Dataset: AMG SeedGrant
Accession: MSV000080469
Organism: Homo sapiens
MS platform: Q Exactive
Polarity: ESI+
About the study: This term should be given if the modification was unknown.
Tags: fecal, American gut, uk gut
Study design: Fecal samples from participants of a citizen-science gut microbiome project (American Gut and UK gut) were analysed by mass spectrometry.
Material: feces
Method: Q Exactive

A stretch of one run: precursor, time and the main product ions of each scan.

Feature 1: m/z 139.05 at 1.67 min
mass/charge = 79.949; 91.023; 93.070; 97.065; 100.028; 104.031; 113.036; 113.964; 115.970; 116.972; 117.039; 119.002; 121.029; 121.040; 126.044; 135.049; 137.012; 139.051
I(rel) = 6; 14; 10; 4; 6; 26; 45; 7; 47; 7; 11; 14; 5; 5; 100; 9; 7; 92

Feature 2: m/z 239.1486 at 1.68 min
mass/charge = 89.060; 133.086; 151.096; 177.112; 195.123; 239.149
I(rel) = 100; 64; 6; 8; 4; 18

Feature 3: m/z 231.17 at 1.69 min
mass/charge = 86.097; 113.060; 116.071; 118.086; 132.102; 185.165; 231.170
I(rel) = 100; 5; 4; 4; 18; 15; 30

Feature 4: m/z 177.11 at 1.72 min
mass/charge = 88.969; 89.060; 107.951; 114.972; 115.076; 120.081; 125.961; 128.951; 131.085; 135.946; 146.961; 149.023; 149.045; 153.956; 153.997; 158.961; 177.112
I(rel) = 11; 100; 5; 30; 5; 3; 6; 64; 3; 37; 44; 11; 3; 21; 3; 14; 18

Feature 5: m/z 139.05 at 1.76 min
mass/charge = 79.949; 91.023; 93.070; 95.050; 100.028; 104.031; 113.036; 113.964; 115.970; 116.972; 117.039; 119.002; 121.028; 121.040; 126.044; 135.049; 137.012; 139.051
I(rel) = 5; 16; 6; 4; 4; 24; 36; 5; 41; 6; 11; 12; 4; 5; 100; 8; 6; 79

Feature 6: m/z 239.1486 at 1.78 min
mass/charge = 89.060; 133.086; 151.096; 177.112; 195.123; 239.149
I(rel) = 100; 62; 5; 8; 3; 19

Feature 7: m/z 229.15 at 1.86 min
mass/charge = 86.097; 116.071
I(rel) = 45; 100

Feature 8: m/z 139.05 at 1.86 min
mass/charge = 79.949; 91.023; 93.070; 95.050; 97.065; 100.029; 100.991; 104.031; 113.036; 113.964; 115.970; 116.972; 117.039; 119.002; 126.044; 135.049; 137.012; 139.051
I(rel) = 6; 14; 3; 3; 3; 5; 4; 28; 36; 3; 32; 6; 13; 11; 100; 6; 7; 72

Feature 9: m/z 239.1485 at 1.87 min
mass/charge = 89.060; 133.086; 151.096; 177.112; 195.123; 239.149
I(rel) = 100; 58; 4; 7; 4; 16

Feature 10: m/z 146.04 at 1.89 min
mass/charge = 84.081; 91.023; 100.028; 104.031; 113.036; 117.039; 118.065; 118.968; 120.026; 126.044; 129.102; 133.017; 133.033; 135.049; 146.041
I(rel) = 5; 9; 2; 21; 34; 19; 46; 8; 6; 100; 4; 6; 37; 7; 60

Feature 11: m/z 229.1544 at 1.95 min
mass/charge = 86.097; 116.071; 229.154
I(rel) = 45; 100; 26

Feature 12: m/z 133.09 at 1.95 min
mass/charge = 86.097; 87.100; 88.022; 89.060; 90.948; 105.071; 112.147
I(rel) = 26; 100; 19; 66; 4; 17; 3

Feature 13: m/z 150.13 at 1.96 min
mass/charge = 80.050; 80.945; 98.956; 104.053; 105.963; 116.966; 116.999; 122.019; 122.060; 126.972; 133.032; 135.173; 139.982; 140.951; 144.983; 145.933; 150.128
I(rel) = 20; 4; 1; 9; 14; 27; 1; 4; 1; 5; 5; 1; 11; 1; 1; 1; 100

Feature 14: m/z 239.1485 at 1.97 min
mass/charge = 89.060; 107.071; 133.086; 151.096; 177.112; 195.123; 239.149
I(rel) = 100; 2; 64; 6; 6; 4; 20

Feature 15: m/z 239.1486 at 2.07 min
mass/charge = 89.060; 107.071; 133.086; 151.096; 177.112; 195.123; 203.081; 239.149
I(rel) = 100; 2; 62; 5; 7; 4; 4; 19

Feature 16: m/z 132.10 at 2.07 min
mass/charge = 86.097; 90.948; 108.958; 113.964; 122.019; 132.102
I(rel) = 100; 13; 2; 18; 4; 9

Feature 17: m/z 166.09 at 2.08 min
mass/charge = 103.055; 108.045; 114.971; 120.081; 131.049; 137.987; 138.055; 138.091; 142.967; 142.979
I(rel) = 3; 4; 3; 100; 3; 3; 5; 4; 14; 4

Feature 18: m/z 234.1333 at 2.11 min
mass/charge = 81.034; 86.061; 90.055; 99.081; 104.071; 109.065; 114.055; 116.035; 124.076; 130.050; 138.091; 160.097; 180.101; 188.128; 198.112; 211.025; 216.123; 234.133
I(rel) = 6; 13; 58; 4; 37; 6; 3; 8; 3; 10; 4; 3; 4; 8; 47; 4; 77; 100

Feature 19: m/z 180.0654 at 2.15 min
mass/charge = 79.055; 80.050; 106.065; 108.045; 134.060; 152.070; 180.065
I(rel) = 3; 4; 14; 100; 44; 83; 25

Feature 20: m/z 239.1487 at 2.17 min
mass/charge = 89.060; 107.071; 133.086; 151.096; 177.112; 195.123; 239.149
I(rel) = 100; 3; 63; 5; 8; 5; 21

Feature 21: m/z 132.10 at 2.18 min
mass/charge = 86.097; 90.948; 108.959; 113.964; 122.020; 132.102
I(rel) = 100; 10; 2; 18; 3; 10

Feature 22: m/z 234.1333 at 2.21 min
mass/charge = 81.034; 83.086; 86.061; 90.055; 98.024; 99.081; 104.071; 109.065; 116.034; 117.091; 130.050; 138.091; 156.102; 180.102; 188.128; 198.112; 216.123; 234.133
I(rel) = 6; 3; 7; 96; 3; 7; 19; 10; 13; 3; 4; 7; 4; 4; 6; 53; 70; 100

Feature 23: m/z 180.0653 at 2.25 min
mass/charge = 79.055; 80.050; 106.065; 108.045; 134.060; 152.070; 180.065
I(rel) = 3; 5; 15; 100; 45; 84; 22

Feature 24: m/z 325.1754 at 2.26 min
mass/charge = 96.045; 101.060; 109.065; 125.071; 127.076; 207.113; 225.123; 307.086; 307.127; 307.167; 310.354; 325.175
I(rel) = 3; 2; 1; 4; 1; 4; 19; 1; 1; 1; 1; 100

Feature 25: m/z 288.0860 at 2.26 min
mass/charge = 86.097; 103.054; 107.049; 131.049; 132.924; 140.034; 149.060; 264.999; 288.086
I(rel) = 5; 21; 12; 49; 3; 100; 25; 4; 51

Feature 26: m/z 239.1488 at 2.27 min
mass/charge = 89.060; 107.071; 133.086; 134.096; 151.097; 177.112; 195.123; 204.113; 221.139; 239.150
I(rel) = 100; 3; 66; 5; 5; 8; 4; 2; 5; 33

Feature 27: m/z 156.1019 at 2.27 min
mass/charge = 95.086; 97.065; 98.096; 110.060; 110.071; 110.097; 111.080; 113.964; 114.966; 126.091; 128.034; 128.107; 131.975; 138.000; 138.055; 138.091; 139.075; 156.102
I(rel) = 9; 6; 2; 6; 5; 12; 2; 2; 2; 6; 2; 12; 2; 2; 2; 29; 6; 100

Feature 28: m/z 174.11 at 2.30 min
mass/charge = 95.086; 97.065; 110.060; 114.091; 126.091; 132.045; 138.091; 139.075; 146.060; 156.102; 174.112
I(rel) = 4; 3; 2; 2; 3; 3; 4; 3; 26; 100; 7

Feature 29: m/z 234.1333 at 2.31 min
mass/charge = 81.034; 86.061; 90.055; 102.055; 104.071; 109.065; 116.034; 130.050; 138.091; 156.101; 166.979; 188.091; 188.128; 198.112; 208.005; 216.123; 228.980; 234.133
I(rel) = 18; 14; 67; 7; 43; 7; 6; 10; 4; 3; 4; 4; 11; 56; 23; 75; 12; 100

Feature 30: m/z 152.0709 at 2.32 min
mass/charge = 79.055; 80.050; 94.029; 106.065; 107.049; 107.960; 108.045; 118.964; 124.039; 124.076; 129.021; 134.060; 152.070
I(rel) = 8; 8; 3; 33; 2; 20; 100; 3; 9; 7; 3; 50; 72

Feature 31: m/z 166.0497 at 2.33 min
mass/charge = 95.050; 110.060; 120.081; 138.055; 142.967; 166.050
I(rel) = 10; 2; 14; 100; 2; 9

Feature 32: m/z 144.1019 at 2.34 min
mass/charge = 81.071; 83.086; 84.960; 98.061; 98.097; 99.081; 102.971; 116.972; 117.980; 120.981; 126.091; 127.075; 144.102
I(rel) = 4; 43; 26; 3; 15; 15; 6; 6; 3; 3; 8; 100; 76

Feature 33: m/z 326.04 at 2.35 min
mass/charge = 211.144; 213.124; 232.029; 233.037; 246.044; 260.023; 261.031; 279.024; 279.999; 280.031; 295.019; 308.027; 308.114; 326.037
I(rel) = 1; 2; 3; 9; 3; 6; 11; 3; 1; 2; 3; 36; 2; 100

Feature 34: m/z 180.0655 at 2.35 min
mass/charge = 79.055; 80.050; 106.065; 108.045; 134.060; 152.070; 180.065
I(rel) = 3; 4; 14; 100; 43; 84; 20

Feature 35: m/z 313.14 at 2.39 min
mass/charge = 89.060; 133.086; 192.102; 198.076; 208.097; 217.096; 218.081; 232.096; 235.107; 236.091; 250.108; 253.118; 260.091; 277.119; 278.102; 295.130; 296.113; 313.144
I(rel) = 12; 13; 9; 9; 16; 5; 10; 5; 24; 100; 17; 44; 50; 15; 85; 5; 13; 33

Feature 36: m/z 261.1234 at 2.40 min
mass/charge = 86.097; 107.049; 130.049; 132.102; 136.076; 145.076; 147.044; 149.023; 155.081; 170.060; 185.081; 188.070; 188.106; 197.128; 198.112; 233.129; 244.117; 261.126
I(rel) = 5; 5; 1; 6; 17; 3; 1; 4; 4; 3; 1; 18; 1; 1; 1; 6; 1; 100

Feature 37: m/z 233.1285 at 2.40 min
mass/charge = 86.097; 102.055; 135.116; 146.060; 184.086; 188.071; 233.129
I(rel) = 8; 75; 4; 18; 4; 71; 100

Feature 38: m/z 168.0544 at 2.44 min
mass/charge = 104.031; 105.963; 113.036; 116.966; 117.039; 126.044; 133.033; 135.049; 139.051; 139.982; 140.070; 144.961; 146.041; 148.057; 155.046; 163.028; 168.054
I(rel) = 3; 4; 5; 14; 7; 26; 4; 3; 90; 14; 5; 4; 18; 15; 6; 3; 100

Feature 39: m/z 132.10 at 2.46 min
mass/charge = 86.097; 90.948; 113.964; 122.019; 132.102
I(rel) = 100; 11; 19; 5; 5

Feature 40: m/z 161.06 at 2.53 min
mass/charge = 91.023; 104.031; 113.036; 117.039; 119.002; 126.044; 137.987; 139.051; 148.057
I(rel) = 3; 6; 7; 6; 3; 37; 14; 100; 25

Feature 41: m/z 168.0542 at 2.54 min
mass/charge = 104.031; 113.036; 116.966; 117.038; 126.044; 130.047; 135.049; 139.052; 139.982; 146.041; 148.057; 155.047; 163.028; 168.054
I(rel) = 4; 4; 6; 7; 33; 2; 2; 84; 5; 17; 16; 5; 3; 100

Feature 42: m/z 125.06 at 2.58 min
mass/charge = 79.055; 81.070; 83.050; 95.050; 97.065; 107.049; 125.060
I(rel) = 33; 8; 3; 4; 100; 2; 30

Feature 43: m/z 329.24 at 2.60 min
mass/charge = 89.059; 90.062; 103.038; 103.074; 104.041; 104.077; 133.084; 134.089; 177.112; 178.115; 192.094; 236.121; 265.128; 266.131; 283.175; 284.178; 312.137; 329.238
I(rel) = 16; 7; 32; 6; 14; 4; 17; 12; 6; 7; 7; 5; 5; 39; 19; 100; 25; 24

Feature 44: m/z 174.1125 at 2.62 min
mass/charge = 90.056; 95.086; 97.065; 126.092; 132.044; 138.091; 139.075; 146.060; 156.102; 156.138; 174.114
I(rel) = 3; 5; 3; 3; 4; 3; 3; 28; 100; 18; 6

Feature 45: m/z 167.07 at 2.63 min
mass/charge = 79.055; 81.070; 84.960; 93.070; 97.065; 107.086; 111.081; 121.076; 123.092; 125.060; 139.075; 157.086; 167.070
I(rel) = 3; 2; 6; 2; 17; 3; 25; 7; 13; 100; 29; 6; 5

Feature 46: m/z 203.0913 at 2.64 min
mass/charge = 87.045; 97.029; 97.065; 111.081; 125.060; 139.075; 157.086; 167.070; 175.111; 185.081
I(rel) = 9; 6; 3; 6; 100; 28; 3; 28; 7; 19

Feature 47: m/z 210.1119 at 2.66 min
mass/charge = 81.034; 84.045; 95.061; 96.045; 98.060; 114.055; 121.065; 128.163; 136.075; 142.050; 164.070; 164.107; 166.087; 182.081; 192.065; 192.102; 205.038; 210.112
I(rel) = 62; 9; 2; 10; 2; 24; 16; 2; 2; 48; 5; 9; 3; 3; 8; 23; 3; 100

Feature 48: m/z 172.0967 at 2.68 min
mass/charge = 83.086; 98.097; 126.091; 130.966; 148.977; 172.097
I(rel) = 11; 4; 100; 6; 13; 43

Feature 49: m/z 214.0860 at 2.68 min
mass/charge = 130.065; 154.065; 167.073; 168.081; 168.101; 169.088; 170.096; 172.075; 186.091; 196.076; 196.097; 214.086
I(rel) = 2; 41; 2; 100; 4; 6; 6; 7; 2; 14; 2; 50

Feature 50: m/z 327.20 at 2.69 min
mass/charge = 87.044; 89.060; 133.086; 177.112; 221.138; 239.148; 283.175; 327.201
I(rel) = 3; 100; 96; 26; 4; 5; 5; 45

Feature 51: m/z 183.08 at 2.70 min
mass/charge = 113.964; 126.044; 131.974; 137.079; 139.051; 141.958; 148.057; 159.969; 161.065; 163.028; 165.074; 183.078
I(rel) = 13; 2; 6; 1; 8; 4; 1; 5; 33; 1; 1; 100

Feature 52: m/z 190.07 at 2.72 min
mass/charge = 113.036; 120.044; 126.044; 137.035; 139.052; 144.102; 146.040; 148.057; 152.059; 159.048; 161.065; 166.981; 168.054; 190.067
I(rel) = 2; 5; 8; 5; 29; 5; 7; 7; 8; 3; 88; 3; 14; 100

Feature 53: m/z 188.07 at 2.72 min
mass/charge = 100.076; 101.060; 118.065; 118.086; 144.080; 146.060; 170.060; 188.070
I(rel) = 100; 3; 4; 5; 4; 27; 4; 14

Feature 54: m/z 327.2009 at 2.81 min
mass/charge = 87.045; 89.060; 133.086; 177.112; 221.138; 239.149; 283.176; 327.201
I(rel) = 2; 100; 94; 28; 4; 5; 5; 51

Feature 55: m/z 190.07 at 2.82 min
mass/charge = 120.044; 126.044; 139.052; 144.066; 144.102; 146.043; 148.057; 152.059; 161.065; 166.981; 168.054; 190.067
I(rel) = 3; 6; 30; 3; 4; 3; 3; 8; 93; 3; 10; 100

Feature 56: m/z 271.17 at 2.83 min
mass/charge = 86.097; 112.112; 128.107; 146.118; 181.134; 225.159; 253.110; 253.154
I(rel) = 4; 5; 3; 4; 5; 5; 3; 100

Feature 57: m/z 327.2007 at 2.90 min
mass/charge = 87.045; 89.060; 133.086; 177.112; 182.049; 208.029; 221.138; 239.149; 283.175; 327.201
I(rel) = 3; 100; 94; 25; 3; 5; 4; 5; 6; 52

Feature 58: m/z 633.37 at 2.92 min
mass/charge = 116.071; 121.917; 263.139; 347.123
I(rel) = 25; 5; 100; 7

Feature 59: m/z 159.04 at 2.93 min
mass/charge = 88.969; 90.948; 95.050; 97.065; 98.068; 103.055; 107.951; 114.972; 125.961; 128.951; 131.049; 135.945; 146.961; 153.956; 159.044
I(rel) = 3; 3; 3; 3; 7; 38; 4; 8; 5; 26; 100; 15; 15; 9; 72

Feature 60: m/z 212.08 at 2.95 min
mass/charge = 126.044; 139.051; 146.041; 148.057; 152.059; 159.049; 161.065; 166.086; 168.054; 174.072; 181.061; 183.078; 190.067; 194.081; 212.080
I(rel) = 2; 14; 4; 3; 6; 3; 41; 2; 4; 8; 4; 84; 7; 3; 100

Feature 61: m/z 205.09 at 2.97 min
mass/charge = 131.049; 139.051; 159.044; 161.065; 163.028; 183.078; 188.070; 205.091
I(rel) = 1; 1; 17; 8; 1; 21; 1; 100

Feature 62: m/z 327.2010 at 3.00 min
mass/charge = 87.044; 89.060; 133.086; 177.112; 221.137; 239.149; 283.175; 327.201
I(rel) = 2; 100; 97; 28; 4; 4; 6; 52

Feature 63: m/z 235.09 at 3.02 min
mass/charge = 89.060; 103.039; 125.025; 133.086; 138.032; 147.038; 160.045; 169.051; 179.001; 182.059; 191.064; 204.072; 205.016; 213.077; 226.085; 235.090
I(rel) = 14; 2; 3; 3; 62; 34; 83; 2; 4; 56; 7; 38; 11; 26; 3; 100

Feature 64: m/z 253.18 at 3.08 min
mass/charge = 81.070; 95.086; 107.086; 109.101; 119.086; 123.117; 133.101; 135.117; 173.132; 175.148; 189.164; 191.143; 199.148; 205.158; 217.159; 223.169; 235.169; 253.179
I(rel) = 16; 42; 16; 37; 17; 9; 8; 10; 12; 19; 14; 14; 10; 8; 26; 58; 100; 22

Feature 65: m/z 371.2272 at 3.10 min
mass/charge = 87.045; 89.060; 131.070; 133.086; 177.112; 221.138; 283.175; 327.201; 371.227
I(rel) = 4; 100; 2; 92; 33; 4; 5; 4; 41

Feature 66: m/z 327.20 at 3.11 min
mass/charge = 87.045; 89.060; 133.086; 177.112; 221.138; 239.149; 283.175; 327.201
I(rel) = 3; 100; 95; 28; 4; 5; 5; 54

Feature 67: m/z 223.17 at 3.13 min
mass/charge = 81.070; 93.070; 95.086; 99.081; 107.086; 109.102; 121.102; 123.117; 141.091; 149.096; 161.133; 163.148; 177.055; 177.164; 187.148; 205.051; 205.159; 223.169
I(rel) = 53; 7; 100; 8; 37; 38; 9; 40; 5; 6; 5; 40; 7; 12; 14; 6; 20; 76

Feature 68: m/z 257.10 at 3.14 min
mass/charge = 89.060; 138.032; 147.038; 160.046; 179.000; 182.059; 204.072; 205.016; 213.077; 226.085; 235.090; 249.042; 257.103
I(rel) = 13; 46; 24; 68; 3; 63; 47; 6; 3; 12; 21; 6; 100

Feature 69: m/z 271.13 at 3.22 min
mass/charge = 89.060; 161.065; 183.077; 196.085; 205.091; 207.053; 218.099; 227.104; 233.069; 249.117; 251.080; 271.130
I(rel) = 1; 1; 1; 1; 1; 1; 1; 2; 1; 11; 1; 100

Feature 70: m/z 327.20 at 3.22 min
mass/charge = 87.045; 89.060; 133.086; 156.138; 177.112; 196.133; 202.144; 221.138; 224.127; 239.148; 250.107; 267.134; 281.222; 283.175; 291.160; 292.118; 327.200
I(rel) = 3; 100; 99; 2; 27; 4; 3; 5; 2; 5; 5; 7; 3; 5; 4; 7; 47

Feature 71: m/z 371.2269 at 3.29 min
mass/charge = 87.045; 89.060; 115.076; 133.086; 177.112; 221.138; 239.149; 283.175; 327.200; 371.227
I(rel) = 5; 100; 2; 89; 33; 5; 2; 6; 5; 38

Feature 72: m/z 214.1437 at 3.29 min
mass/charge = 83.086; 126.091; 196.133; 214.144
I(rel) = 16; 100; 18; 21

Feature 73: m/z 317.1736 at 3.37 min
mass/charge = 97.065; 121.065; 135.080; 145.065; 147.080; 159.080; 161.096; 171.080; 173.096; 185.096; 223.111; 237.127; 239.142; 253.158; 255.138; 263.142; 281.153; 299.164
I(rel) = 7; 5; 4; 5; 14; 4; 10; 7; 25; 4; 7; 10; 4; 5; 100; 22; 75; 41

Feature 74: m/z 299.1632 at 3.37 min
mass/charge = 97.065; 121.065; 135.080; 140.070; 145.065; 147.080; 159.080; 161.096; 171.080; 173.096; 185.096; 223.111; 237.127; 253.156; 255.137; 263.143; 281.153; 299.164
I(rel) = 9; 6; 3; 8; 4; 11; 4; 5; 7; 12; 4; 3; 8; 9; 100; 11; 47; 35
